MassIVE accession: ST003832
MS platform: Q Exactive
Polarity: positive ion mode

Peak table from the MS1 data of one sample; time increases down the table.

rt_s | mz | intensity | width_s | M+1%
666 | 337.087 | 7.3e4 | 16 | -
666 | 755.965 | 7.3e4 | 13 | -
666 | 562.919 | 7.1e4 | 15 | -
666 | 216.018 | 7.0e4 | 12 | -
666 | 360.140 | 6.9e4 | 22 | -
666 | 410.122 | 6.9e4 | 15 | -
666 | 256.263 | 6.8e4 | 66 | -
666 | 212.084 | 6.7e4 | 52 | -
666 | 987.912 | 6.4e4 | 33 | -
666 | 332.061 | 6.2e4 | 18 | -
666 | 162.040 | 6.1e4 | 42 | -
666 | 135.040 | 6.1e4 | 43 | -
666 | 259.044 | 6.1e4 | 10 | -
666 | 276.071 | 6.0e4 | 31 | -
666 | 618.698 | 5.9e4 | 31 | -
666 | 219.050 | 5.7e4 | 9 | -
666 | 240.142 | 5.4e4 | 60 | -
666 | 323.108 | 5.3e4 | 18 | -
666 | 346.124 | 5.1e4 | 7 | -
666 | 193.134 | 4.5e4 | 124 | -
668 | 706.224 | 4.9e5 | 28 | -
668 | 706.367 | 4.9e5 | 19 | -
668 | 830.590 | 4.2e5 | 31 | -
668 | 192.050 | 2.3e5 | 27 | -
668 | 906.098 | 1.7e5 | 24 | -
668 | 224.076 | 1.6e5 | 43 | -
668 | 208.045 | 1.5e5 | 25 | -
668 | 200.040 | 1.4e5 | 16 | -
668 | 165.051 | 1.2e5 | 16 | -
668 | 832.089 | 1.1e5 | 28 | -
668 | 278.087 | 1.1e5 | 28 | -
668 | 712.005 | 1.0e5 | 15 | -
668 | 349.087 | 1.0e5 | 18 | -
668 | 711.934 | 9.1e4 | 21 | -
668 | 996.507 | 8.7e4 | 45 | -
668 | 324.092 | 8.4e4 | 16 | -
668 | 144.029 | 7.0e4 | 24 | -
668 | 231.061 | 6.7e4 | 36 | -
668 | 413.103 | 6.7e4 | 19 | -
668 | 291.082 | 6.2e4 | 27 | -
668 | 257.044 | 6.1e4 | 16 | -
668 | 81.998 | 5.9e4 | 13 | -
668 | 439.020 | 5.4e4 | 12 | -
668 | 128.034 | 4.7e4 | 18 | -
669 | 830.924 | 2.1e5 | 10 | -
669 | 823.427 | 1.7e5 | 7 | 45
669 | 906.189 | 1.6e5 | 21 | -
669 | 620.197 | 1.5e5 | 13 | -
669 | 241.067 | 1.0e5 | 18 | -
669 | 832.174 | 9.1e4 | 18 | -
669 | 708.652 | 8.9e4 | 28 | -
669 | 97.027 | 8.9e4 | 21 | -
669 | 832.006 | 8.4e4 | 30 | -
669 | 294.081 | 6.7e4 | 54 | -
669 | 313.051 | 5.2e4 | 12 | -
669 | 307.065 | 5.2e4 | 9 | -
669 | 887.333 | 5.1e4 | 24 | -
671 | 830.423 | 4.1e5 | 36 | 94
671 | 905.916 | 2.5e5 | 22 | -
671 | 766.621 | 1.8e5 | 27 | -
671 | 620.071 | 1.7e5 | 7 | -
671 | 766.851 | 1.7e5 | 22 | -
671 | 905.825 | 1.7e5 | 13 | -
671 | 766.543 | 1.7e5 | 25 | -
671 | 97.029 | 1.5e5 | 18 | -
671 | 767.083 | 1.0e5 | 24 | -
671 | 830.174 | 9.1e4 | 31 | -
671 | 759.974 | 8.6e4 | 34 | -
671 | 761.970 | 7.3e4 | 24 | -
671 | 454.998 | 7.1e4 | 15 | -
671 | 184.009 | 6.8e4 | 30 | -
671 | 906.462 | 6.8e4 | 9 | -
671 | 711.862 | 5.4e4 | 13 | -
671 | 329.029 | 4.7e4 | 7 | -
672 | 423.032 | 5.9e5 | 15 | 12
672 | 207.061 | 4.8e5 | 16 | -
672 | 422.035 | 4.5e5 | 15 | -
672 | 830.340 | 3.2e5 | 21 | 133
672 | 239.139 | 3.1e5 | 109 | -
672 | 830.841 | 2.5e5 | 15 | -
672 | 766.697 | 2.0e5 | 9 | -
672 | 364.098 | 1.7e5 | 49 | -
672 | 617.696 | 1.7e5 | 30 | -
672 | 481.123 | 1.5e5 | 18 | -
672 | 225.072 | 1.5e5 | 22 | -
672 | 484.129 | 1.3e5 | 45 | -
672 | 191.019 | 1.3e5 | 19 | -
672 | 365.082 | 1.2e5 | 21 | -
672 | 870.306 | 9.4e4 | 16 | -
672 | 212.105 | 7.1e4 | 39 | -
672 | 892.289 | 7.1e4 | 33 | -
672 | 426.090 | 6.9e4 | 12 | -
672 | 351.103 | 6.6e4 | 15 | -
672 | 708.795 | 6.6e4 | 16 | -
672 | 913.002 | 6.0e4 | 12 | -
672 | 233.015 | 5.6e4 | 40 | -
672 | 322.077 | 4.8e4 | 12 | -
674 | 334.076 | 5.3e5 | 13 | 16
674 | 288.071 | 3.9e5 | 24 | -
674 | 766.774 | 2.1e5 | 27 | -
674 | 708.509 | 1.7e5 | 16 | -
674 | 194.118 | 1.3e5 | 254 | -
674 | 619.821 | 1.2e5 | 13 | -
674 | 279.071 | 1.1e5 | 27 | -
674 | 905.733 | 1.1e5 | 42 | -
674 | 568.059 | 1.0e5 | 15 | -
674 | 331.077 | 9.4e4 | 16 | -
674 | 458.022 | 7.9e4 | 22 | -
674 | 345.043 | 7.7e4 | 19 | -
674 | 567.061 | 6.4e4 | 15 | -
674 | 388.108 | 5.9e4 | 9 | -
675 | 191.066 | 4.0e5 | 18 | -
675 | 340.087 | 2.6e5 | 18 | -
675 | 369.100 | 2.2e5 | 13 | -
675 | 350.072 | 1.3e5 | 28 | -
675 | 351.066 | 9.4e4 | 22 | -
675 | 305.050 | 9.1e4 | 16 | -
675 | 826.757 | 8.5e4 | 12 | -
675 | 767.929 | 6.2e4 | 9 | -
677 | 366.096 | 3.7e5 | 15 | -
677 | 333.045 | 2.5e5 | 46 | -
677 | 441.066 | 2.3e5 | 37 | -
677 | 303.047 | 2.1e5 | 13 | -
677 | 261.060 | 1.8e5 | 21 | -
677 | 296.097 | 8.4e4 | 22 | -
677 | 156.028 | 7.2e4 | 30 | -
677 | 336.055 | 6.3e4 | 42 | -
677 | 301.053 | 5.4e4 | 21 | -
677 | 189.051 | 4.7e4 | 18 | -
678 | 590.041 | 1.7e5 | 15 | -
678 | 382.078 | 1.6e5 | 24 | -
678 | 172.116 | 1.1e5 | 55 | -
678 | 589.044 | 9.9e4 | 16 | -
678 | 173.056 | 8.6e4 | 27 | -
678 | 476.033 | 8.5e4 | 24 | -
678 | 361.087 | 7.8e4 | 16 | -
678 | 356.058 | 7.2e4 | 15 | -
678 | 321.057 | 6.2e4 | 9 | -
678 | 176.038 | 6.0e4 | 16 | -
678 | 349.123 | 5.8e4 | 9 | -
678 | 367.056 | 4.8e4 | 10 | -
678 | 289.074 | 4.6e4 | 16 | -
680 | 174.040 | 4.0e5 | 24 | -
680 | 292.118 | 2.3e5 | 16 | -
680 | 708.366 | 1.1e5 | 31 | -
680 | 364.065 | 9.4e4 | 15 | -
680 | 530.133 | 6.8e4 | 12 | -
680 | 334.089 | 6.2e4 | 27 | -
680 | 289.114 | 6.1e4 | 16 | -
680 | 512.122 | 5.6e4 | 10 | -
680 | 538.083 | 4.7e4 | 6 | -
681 | 248.076 | 1.5e5 | 33 | -
681 | 829.255 | 1.2e5 | 9 | -
681 | 831.839 | 8.9e4 | 34 | -
681 | 281.099 | 8.0e4 | 52 | -
681 | 163.075 | 6.7e4 | 57 | -
681 | 188.055 | 5.0e4 | 21 | -
681 | 304.033 | 4.4e4 | 28 | -
683 | 621.443 | 3.0e5 | 28 | -
683 | 529.986 | 2.3e5 | 25 | -
683 | 744.082 | 1.9e5 | 16 | 29
683 | 116.034 | 1.5e5 | 13 | -
683 | 215.006 | 6.6e4 | 13 | -
683 | 261.037 | 5.4e4 | 15 | -
683 | 381.082 | 4.4e4 | 12 | -
684 | 159.040 | 4.4e5 | 12 | -
684 | 831.923 | 1.2e5 | 31 | -
684 | 74.023 | 1.1e5 | 13 | -
684 | 243.026 | 7.7e4 | 12 | -
684 | 712.292 | 6.6e4 | 25 | -
684 | 132.042 | 5.5e4 | 13 | -
684 | 301.066 | 4.7e4 | 27 | -
684 | 996.407 | 4.6e4 | 16 | -
686 | 319.113 | 5.4e5 | 13 | 12
686 | 88.039 | 3.3e5 | 15 | -
686 | 434.105 | 2.3e5 | 15 | -
686 | 531.981 | 1.1e5 | 24 | -
686 | 216.003 | 1.0e5 | 13 | -
686 | 354.090 | 8.9e4 | 10 | -
686 | 172.061 | 8.4e4 | 13 | -
686 | 157.061 | 4.9e4 | 25 | -
687 | 431.102 | 2.1e5 | 13 | -
687 | 449.077 | 6.7e4 | 13 | -
689 | 828.422 | 5.5e5 | 39 | -
689 | 621.568 | 2.5e5 | 35 | -
689 | 484.276 | 2.4e5 | 16 | 25
689 | 827.754 | 2.2e5 | 36 | -
689 | 203.150 | 1.9e5 | 22 | -
689 | 828.922 | 1.4e5 | 36 | -
689 | 829.089 | 1.3e5 | 10 | -
689 | 362.119 | 1.3e5 | 13 | -
689 | 226.180 | 1.2e5 | 499 | -
689 | 621.943 | 9.8e4 | 24 | -
689 | 290.145 | 8.7e4 | 15 | -
689 | 469.000 | 7.3e4 | 29 | -
689 | 307.065 | 6.5e4 | 16 | -
689 | 262.139 | 5.8e4 | 9 | -
690 | 710.505 | 5.9e5 | 29 | -
690 | 993.705 | 3.7e5 | 22 | -
690 | 710.648 | 3.5e5 | 30 | -
690 | 621.317 | 3.1e5 | 29 | -
690 | 993.505 | 3.0e5 | 29 | 30
690 | 180.087 | 2.9e5 | 72 | -
690 | 828.756 | 2.5e5 | 27 | -
690 | 993.305 | 2.2e5 | 38 | -
690 | 994.106 | 1.9e5 | 23 | -
690 | 489.085 | 1.1e5 | 34 | -
690 | 360.113 | 1.0e5 | 18 | -
690 | 269.076 | 6.0e4 | 10 | -
690 | 831.756 | 5.0e4 | 38 | -
690 | 228.123 | 4.7e4 | 74 | -
691 | 993.906 | 2.6e5 | 27 | -
691 | 287.087 | 2.4e5 | 13 | -
691 | 350.155 | 2.3e5 | 13 | 16
691 | 249.071 | 1.2e5 | 26 | -
691 | 158.045 | 1.1e5 | 13 | -
691 | 365.068 | 1.0e5 | 16 | -
691 | 187.000 | 6.4e4 | 18 | -
691 | 475.203 | 4.8e4 | 10 | -
693 | 827.921 | 4.3e5 | 44 | 160
693 | 631.169 | 4.3e5 | 12 | 26
693 | 363.150 | 3.7e5 | 16 | 16
693 | 452.150 | 1.6e5 | 12 | -
693 | 446.022 | 1.2e5 | 31 | -
693 | 424.156 | 9.1e4 | 16 | -
693 | 408.161 | 7.6e4 | 16 | -
693 | 405.022 | 5.6e4 | 20 | -
694 | 621.192 | 2.6e5 | 24 | -
694 | 994.307 | 9.9e4 | 39 | -
694 | 406.019 | 6.6e4 | 17 | -
694 | 404.024 | 6.6e4 | 15 | -
694 | 78.881 | 5.8e4 | 29 | -
694 | 410.073 | 5.2e4 | 31 | -
694 | 78.896 | 5.2e4 | 29 | -
694 | 488.164 | 4.5e4 | 7 | -
694 | 480.989 | 4.4e4 | 15 | -
694 | 78.912 | 4.3e4 | 24 | -
697 | 263.087 | 1.5e5 | 20 | -
697 | 408.106 | 6.4e4 | 14 | -
697 | 906.280 | 6.1e4 | 12 | -
697 | 297.056 | 4.5e4 | 26 | -
699 | 246.985 | 5.9e5 | 45 | 7
699 | 447.018 | 4.4e5 | 31 | 16
699 | 709.647 | 4.4e5 | 41 | -
699 | 462.992 | 2.0e5 | 27 | 21
699 | 621.693 | 1.8e5 | 38 | -
699 | 184.108 | 1.6e5 | 135 | -
699 | 621.818 | 1.3e5 | 26 | -
699 | 710.933 | 1.1e5 | 27 | -
699 | 394.090 | 9.0e4 | 17 | -
699 | 355.027 | 8.4e4 | 32 | -
699 | 268.967 | 6.8e4 | 30 | -
699 | 461.996 | 5.9e4 | 24 | -
700 | 623.317 | 9.2e4 | 32 | -
700 | 993.105 | 8.0e4 | 41 | -
700 | 313.064 | 4.8e4 | 11 | -
700 | 295.050 | 4.6e4 | 27 | -
700 | 177.087 | 4.6e4 | 29 | -
702 | 196.982 | 6.8e4 | 30 | -
702 | 291.082 | 5.7e4 | 15 | -
702 | 870.307 | 5.3e4 | 23 | -
702 | 232.043 | 4.8e4 | 43 | -
702 | 212.087 | 4.6e4 | 23 | -
704 | 252.993 | 3.8e5 | 27 | -
704 | 338.071 | 2.2e5 | 17 | 17
704 | 621.067 | 1.2e5 | 23 | -
704 | 330.029 | 1.2e5 | 27 | -
704 | 482.997 | 1.2e5 | 26 | -
704 | 623.191 | 5.6e4 | 47 | -
704 | 408.006 | 4.5e4 | 23 | -
704 | 768.079 | 4.4e4 | 14 | -
705 | 181.008 | 3.8e5 | 27 | -
705 | 746.097 | 2.3e5 | 15 | 27
705 | 645.130 | 1.1e5 | 14 | -
705 | 250.051 | 6.5e4 | 29 | -
705 | 351.066 | 6.4e4 | 12 | -
705 | 997.105 | 6.3e4 | 36 | -
707 | 290.098 | 4.5e5 | 17 | 12
707 | 362.062 | 2.3e5 | 11 | -
707 | 343.084 | 1.2e5 | 14 | -
707 | 311.112 | 1.0e5 | 17 | -
707 | 623.442 | 8.7e4 | 32 | -
707 | 623.692 | 7.8e4 | 29 | -
707 | 322.069 | 6.8e4 | 11 | -
707 | 308.108 | 5.4e4 | 14 | -
707 | 906.190 | 5.4e4 | 24 | -
708 | 234.077 | 2.1e5 | 32 | -
708 | 711.931 | 9.0e4 | 39 | -
708 | 831.589 | 5.1e4 | 27 | -
710 | 172.024 | 6.8e4 | 17 | -
711 | 712.218 | 3.5e5 | 33 | -
711 | 712.647 | 2.2e5 | 27 | -
711 | 712.075 | 2.1e5 | 35 | -
711 | 238.038 | 1.1e5 | 12 | -
711 | 823.258 | 4.7e4 | 15 | -
714 | 712.361 | 3.5e5 | 29 | -
714 | 831.088 | 1.3e5 | 29 | 77
714 | 712.790 | 1.2e5 | 38 | -
714 | 657.123 | 1.1e5 | 18 | 33
714 | 623.567 | 7.6e4 | 33 | -
714 | 70.570 | 5.4e4 | 11 | -
714 | 862.757 | 5.3e4 | 8 | -
716 | 712.504 | 2.6e5 | 33 | -
716 | 651.114 | 1.2e5 | 15 | 28
716 | 641.149 | 1.1e5 | 17 | 20
716 | 613.200 | 1.1e5 | 14 | -
716 | 824.246 | 7.0e4 | 12 | 44
716 | 766.852 | 5.3e4 | 20 | -
716 | 208.093 | 5.1e4 | 24 | -
716 | 823.592 | 4.9e4 | 33 | -
716 | 160.097 | 4.7e4 | 137 | -
717 | 669.078 | 3.0e5 | 18 | 32
717 | 270.148 | 2.8e5 | 46 | 10
717 | 830.921 | 1.9e5 | 29 | 54
717 | 484.116 | 1.4e5 | 12 | -
717 | 831.254 | 9.3e4 | 12 | -
717 | 997.305 | 4.6e4 | 37 | -
719 | 164.103 | 5.1e5 | 21 | 6
719 | 231.043 | 1.5e5 | 17 | -
719 | 618.163 | 1.3e5 | 14 | -
719 | 310.086 | 1.1e5 | 14 | -
719 | 191.139 | 9.5e4 | 17 | -
719 | 175.181 | 9.3e4 | 43 | -
719 | 613.116 | 8.8e4 | 12 | -
719 | 308.081 | 8.4e4 | 11 | 30
719 | 298.187 | 8.1e4 | 12 | -
719 | 996.705 | 8.0e4 | 36 | -
719 | 996.905 | 6.3e4 | 35 | -
719 | 324.085 | 6.3e4 | 15 | -
719 | 906.281 | 6.1e4 | 12 | -
719 | 593.080 | 5.4e4 | 14 | -
719 | 212.105 | 5.1e4 | 46 | -
719 | 89.107 | 4.7e4 | 24 | -
719 | 590.089 | 4.7e4 | 17 | -
719 | 613.225 | 4.6e4 | 14 | -
719 | 263.050 | 4.5e4 | 26 | -
720 | 613.106 | 1.1e5 | 14 | -
720 | 454.096 | 8.4e4 | 15 | -
720 | 195.025 | 7.7e4 | 12 | -
720 | 185.038 | 6.6e4 | 17 | -
720 | 375.223 | 4.5e4 | 8 | -
722 | 259.092 | 1.2e5 | 12 | -
722 | 831.922 | 5.2e4 | 8 | -
722 | 905.734 | 4.8e4 | 18 | -
723 | 556.137 | 1.7e5 | 12 | 17
723 | 612.126 | 1.7e5 | 17 | -
723 | 340.028 | 1.0e5 | 35 | -
723 | 278.087 | 1.0e5 | 18 | -
723 | 117.114 | 7.0e4 | 20 | -
723 | 207.109 | 5.6e4 | 14 | -
726 | 263.087 | 5.6e5 | 15 | 12
726 | 245.077 | 2.0e5 | 15 | -
726 | 464.097 | 1.4e5 | 41 | -
726 | 247.056 | 1.0e5 | 15 | -
728 | 319.077 | 2.2e5 | 12 | 13
728 | 322.078 | 5.9e4 | 12 | -
729 | 548.969 | 5.5e5 | 18 | 33
729 | 524.969 | 2.3e5 | 18 | 24
729 | 506.944 | 2.0e5 | 18 | -
729 | 97.029 | 1.1e5 | 22 | -
729 | 523.972 | 1.1e5 | 18 | -
729 | 992.912 | 7.1e4 | 15 | -
729 | 565.996 | 6.8e4 | 18 | -
729 | 711.125 | 6.4e4 | 18 | -
729 | 993.154 | 5.5e4 | 14 | -
731 | 507.942 | 3.7e5 | 17 | 33
731 | 547.972 | 2.9e5 | 18 | -
731 | 249.071 | 2.5e5 | 17 | 8
731 | 97.027 | 1.1e5 | 18 | -
731 | 991.913 | 5.9e4 | 17 | -
733 | 444.031 | 1.4e5 | 29 | -
733 | 201.039 | 1.2e5 | 14 | -
733 | 194.016 | 5.9e4 | 12 | -
733 | 562.966 | 4.4e4 | 22 | -
734 | 320.054 | 1.8e5 | 12 | -
734 | 447.022 | 1.4e5 | 29 | -
734 | 323.058 | 1.4e5 | 12 | -
734 | 365.082 | 6.9e4 | 14 | -
734 | 360.047 | 6.9e4 | 14 | -
734 | 191.012 | 5.9e4 | 15 | -
734 | 461.358 | 4.5e4 | 100 | -
736 | 215.081 | 1.3e5 | 12 | -
736 | 363.050 | 6.7e4 | 14 | -
737 | 507.955 | 2.9e5 | 37 | -
737 | 529.938 | 7.4e4 | 42 | -
737 | 292.982 | 6.1e4 | 15 | -
737 | 142.939 | 4.9e4 | 12 | -
739 | 189.160 | 2.2e5 | 23 | 11
739 | 310.008 | 1.2e5 | 15 | -
739 | 243.026 | 5.9e4 | 22 | -
740 | 384.077 | 1.3e5 | 17 | 16
740 | 699.967 | 4.4e4 | 11 | -
742 | 341.003 | 1.1e5 | 26 | -
742 | 389.032 | 7.8e4 | 14 | -
742 | 307.076 | 6.7e4 | 12 | -
743 | 256.030 | 8.7e4 | 18 | -
743 | 264.071 | 5.9e4 | 20 | -
745 | 215.016 | 4.2e5 | 15 | 6
745 | 297.056 | 2.4e5 | 17 | 14
745 | 236.998 | 9.8e4 | 32 | -
